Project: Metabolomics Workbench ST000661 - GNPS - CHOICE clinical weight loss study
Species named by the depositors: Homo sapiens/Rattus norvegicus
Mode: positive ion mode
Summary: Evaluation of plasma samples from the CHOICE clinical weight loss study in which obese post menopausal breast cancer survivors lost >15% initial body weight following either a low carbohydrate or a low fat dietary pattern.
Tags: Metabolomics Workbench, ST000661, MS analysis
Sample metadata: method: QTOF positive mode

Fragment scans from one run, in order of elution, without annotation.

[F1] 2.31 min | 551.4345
295.1940 999
491.2255 451
551.4269 211
533.4542 194
313.2020 85
184.0732 80
489.2302 79
217.0240 71
234.9919 55
510.1874 54
185.0787 49
185.0657 33
510.3101 27

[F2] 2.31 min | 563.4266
563.4261 999
339.2520 141
545.4160 55
504.2476 50
283.1845 27
503.2060 22
546.9931 17
306.1209 17
421.2896 15
162.9488 13
59.0618 11
324.2249 9
104.1112 9
507.3064 6

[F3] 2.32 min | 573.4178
573.4183 999
195.0355 347
453.1829 281
513.3317 221
471.1977 123
513.2348 59
513.2891 59
453.2058 55
514.2979 44
513.1629 44
217.0220 38
554.3699 31
532.2787 30
95.1032 25
555.3810 23
116.9698 14
454.2359 14
453.2263 14
256.9661 10

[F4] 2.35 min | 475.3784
295.1950 999
475.3821 752
355.2507 126
355.2201 94
313.2021 89
355.2009 63
439.3559 35
313.2271 30
249.1912 26

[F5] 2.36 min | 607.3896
371.0694 999
413.0563 479
605.4556 464
311.0004 416
266.0623 384
549.3558 332
547.3483 331
104.1111 305
195.0354 263
547.3260 221
504.2763 212
104.1003 144
547.3804 110
105.1153 97
353.0812 89

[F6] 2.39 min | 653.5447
653.5357 999
59.0629 115
184.0719 58
524.3663 33

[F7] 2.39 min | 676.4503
676.4498 999
184.0728 318
616.1794 240
674.3220 59
618.1855 55
546.3602 13
104.1070 9
524.3582 9

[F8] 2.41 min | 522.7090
504.4083 999
184.0725 410
184.0840 241
469.4123 154
104.1135 109
189.1450 98
504.3528 80
500.7953 80

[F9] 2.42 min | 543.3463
543.3450 999
506.3584 145
104.1080 97
459.2086 53
341.3042 45
447.2188 27
162.9488 27
513.8152 25
506.2910 24
184.0753 21
503.2384 18
513.7947 17
323.2353 17
343.6645 16
316.9429 13
136.9259 13
477.2160 13
240.1012 13
541.6447 12
376.0344 9
311.2936 8
298.9423 8

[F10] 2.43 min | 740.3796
546.3522 999
487.2809 215
104.1104 22

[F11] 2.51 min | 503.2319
377.0912 999
321.0282 467
433.1603 219
147.0182 201
444.9900 64
165.0365 58
116.9770 49
147.0311 37

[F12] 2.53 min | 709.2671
709.2672 999
427.0116 977
324.9066 157
445.0218 83
232.9824 49
366.9584 33
146.8727 32
515.2478 32

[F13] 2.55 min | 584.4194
219.1745 999
220.1780 770

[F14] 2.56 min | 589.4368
589.4437 999
395.0759 594
371.1748 285
201.0434 232
370.1759 231
219.1753 217
152.0089 173
220.1774 128
195.0382 94
529.2133 80
545.2573 80
571.4593 47
395.2473 40
241.1601 38
204.1544 35
529.3225 32

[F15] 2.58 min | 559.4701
559.4672 999
542.2094 218
523.4518 127
541.4648 75
542.4484 54
233.2276 45
499.3018 26
463.3806 25
425.3516 24
319.2658 21
55.0597 17
175.1433 15
499.2656 13
291.2355 10

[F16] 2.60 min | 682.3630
682.3623 999
637.3035 229
581.2405 126
525.1790 30
659.2906 13
393.0890 11
469.1073 8
337.0186 6
680.2249 6
659.3112 6

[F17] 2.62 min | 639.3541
583.2483 999
527.1849 257
582.2444 249
526.1831 117
394.0882 56
395.0925 49
471.1221 42
339.0302 41
338.0270 41
337.0236 40
393.0853 32
470.1196 31

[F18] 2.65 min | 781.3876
764.3668 999
781.3970 227
660.2898 138
708.3040 125
721.2976 81
369.1818 59
718.3309 48
696.3629 47
660.3123 43
659.2881 42
652.2416 34
761.9342 26
587.0455 26
740.2797 23
313.1188 22

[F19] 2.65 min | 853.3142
853.3143 999
659.2862 606
217.0182 350
793.2250 21
850.6326 12

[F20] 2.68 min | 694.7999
579.5336 999
637.3058 337
694.8066 206
581.2409 143
686.2903 100
525.1829 84
656.2828 57
654.3220 40
634.4299 32
59.0654 27

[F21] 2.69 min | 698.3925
638.3090 999
582.2467 330
637.3022 130
581.2437 85
526.1841 66
525.1795 28

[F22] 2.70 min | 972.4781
637.3044 999
654.3314 231
972.4817 196
581.2416 136

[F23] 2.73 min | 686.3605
669.3308 999
613.2670 172
686.3575 137
369.1854 50
557.2108 50

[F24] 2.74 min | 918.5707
637.3069 999
918.5688 658
581.2469 297
525.1744 60
858.4426 26

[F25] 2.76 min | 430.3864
430.3915 999
311.2925 637
367.3598 177
395.3490 153
309.2175 104
310.2171 72
296.2031 31
196.0414 29
57.0724 23
349.3482 19
295.1946 18
195.0344 14

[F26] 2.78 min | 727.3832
727.3811 999
669.3386 100
669.3897 100
667.2728 75
667.1471 50
59.0677 22

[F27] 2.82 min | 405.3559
195.0358 999
116.9684 345
387.0522 201
319.2843 183
323.2238 138
134.9774 59
387.3223 50

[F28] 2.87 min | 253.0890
195.0353 999
116.9684 819
59.0643 392
253.0877 97
134.9789 74
152.9886 44
114.9526 28
88.9386 23

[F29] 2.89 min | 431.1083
237.0820 999
195.0356 685
116.9691 159
431.1044 96
134.9888 32
152.9926 26

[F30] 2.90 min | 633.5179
633.5249 999
59.0640 273
59.0842 65
355.2096 40

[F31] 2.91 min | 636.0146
618.0015 999
441.9851 908
636.0203 709
618.0207 200
339.8928 148
442.0020 148
618.0663 100
355.8785 76
339.8682 65
459.9872 43

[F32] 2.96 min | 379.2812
379.2780 999
149.0220 226
214.9533 95
256.9980 62
195.0432 36
261.1416 21

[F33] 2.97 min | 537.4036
481.1604 999
211.0182 329
274.9926 163
229.0308 92
425.0983 92
537.4072 90
159.0188 38
181.0064 36
128.9762 30
275.0130 30
271.1411 29

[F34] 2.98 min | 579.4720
561.4892 999
59.0646 146
543.4857 102
525.5050 100
433.3629 91
385.2232 86
195.0367 61
561.4465 52
245.2270 51
515.4772 50
121.1018 48
111.1183 46
123.1310 36
253.2494 29
139.1139 26
419.3433 22

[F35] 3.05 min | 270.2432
228.1948 999
193.1580 374
175.1450 365
95.0872 355
67.0580 148
81.0711 147
211.1672 119
109.1055 110
135.1134 109
119.0885 102
97.1030 92
147.1175 71
76.0814 61
93.0702 45
93.0866 45
151.1626 29
83.0864 21

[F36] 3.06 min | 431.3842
195.0343 999
237.0826 816
116.9671 603
431.3817 48

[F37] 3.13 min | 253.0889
195.0357 999
116.9682 771
59.0641 452
253.0894 121
134.9780 57
152.9882 26
88.9376 25
114.9530 24

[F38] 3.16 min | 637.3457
577.2733 999
503.2364 588
581.2391 359
637.3364 329
232.9823 211
619.0027 122
353.1942 83
525.1972 83
325.0268 75
517.2526 74
441.9813 72
250.9902 70
442.9903 64
619.0236 61
292.9995 43
339.8845 36
337.0246 36
293.0116 35
311.0161 35
393.0877 34
521.2499 34
401.1349 33

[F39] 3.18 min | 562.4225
217.0186 999
562.4202 746
218.0210 278
502.2815 123
368.2833 89
521.2531 54
184.0745 48
104.1075 44
520.2849 21

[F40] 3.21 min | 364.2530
323.2268 999
329.2972 232
347.3094 192
341.2343 114
255.2580 86
364.2578 74
327.2914 40
254.2543 33
253.2517 29
328.3031 28
273.2682 21

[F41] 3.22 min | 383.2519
323.2263 999
383.2563 260
341.2363 137
324.2306 42
323.1616 24

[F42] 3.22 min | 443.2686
309.2104 999
443.2661 832
323.2219 280
383.2472 150
327.2199 69
341.2445 61
191.0245 33
365.2365 24

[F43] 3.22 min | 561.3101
217.0179 999
561.3067 212
501.2747 101
367.2820 47

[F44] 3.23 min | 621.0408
621.0405 999
427.0130 913
603.0234 466
232.9827 157
324.9310 126
324.9092 105
219.1741 87
146.8727 85
324.8920 21

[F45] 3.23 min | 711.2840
427.0121 999
711.2828 744
324.9047 107
445.0223 78
232.9808 41

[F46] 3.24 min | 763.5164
763.5152 999
727.5386 249
309.2065 153
653.4955 120
383.2491 114
635.4891 96
419.2242 69
401.2495 65
327.2276 37
475.2915 32
401.2671 28
569.2916 22
703.4498 20
635.5176 19
722.4294 15
559.4879 13
653.5304 12
365.2437 11
419.1974 8

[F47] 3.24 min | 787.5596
787.5603 999
443.2683 909
727.5349 322
309.2099 279
653.4993 146
383.2495 112
635.4971 101
401.2570 64
327.2163 39
425.2713 36
184.0739 30
667.4998 28
667.5363 22

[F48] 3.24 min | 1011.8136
1011.8091 999
667.5159 904
727.5370 102
309.2083 37
635.4941 35

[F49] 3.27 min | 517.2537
517.2515 999
232.9821 348
148.8893 20

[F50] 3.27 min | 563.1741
563.1680 999
533.1707 240
117.0101 151
503.2113 75
263.0233 40
195.0412 23
527.2348 19

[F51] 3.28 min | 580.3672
195.0368 999
116.9685 111
580.3758 70
219.1723 46
539.2144 26
134.9799 21

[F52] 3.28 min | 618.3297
618.3284 999
517.2484 199
195.0403 25

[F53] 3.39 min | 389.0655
195.0358 999
116.9685 364
371.0541 207
389.0654 76
134.9792 48
152.9882 25

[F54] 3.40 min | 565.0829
371.0540 999
195.0353 238
329.0091 131
565.0785 91
310.9969 62
116.9683 39
268.9485 24
353.0459 23

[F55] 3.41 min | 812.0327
618.0038 999
812.0356 317
441.9841 194
575.9540 62
618.0479 62
339.8816 56
533.9038 48
515.8969 38

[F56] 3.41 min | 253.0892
195.0363 999
116.9684 790
59.0643 446
253.0889 112
134.9786 43
88.9389 41
114.9527 28
152.9893 26

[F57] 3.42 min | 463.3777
463.3719 999
445.3623 208
385.3451 193
342.0124 137

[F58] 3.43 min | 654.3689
637.3405 999
525.2243 235
637.2971 195
581.2717 186
654.3602 84
353.1918 41

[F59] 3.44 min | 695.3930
695.3927 999
580.5273 116
429.1886 48
59.0636 40
635.4549 29
580.5648 28

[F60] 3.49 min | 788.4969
788.4996 999
184.0767 121
59.0659 52

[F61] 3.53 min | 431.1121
237.0831 999
195.0361 581
116.9690 176
431.1087 100
134.9786 27

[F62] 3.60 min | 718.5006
718.4998 999
184.0715 174

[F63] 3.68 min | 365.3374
195.0390 999
109.1016 862
67.0563 450
116.9693 417
84.0826 378
239.2419 340
109.1139 287
127.0853 217
282.1443 185
129.1019 125
295.1993 95
171.1075 72
71.0834 46
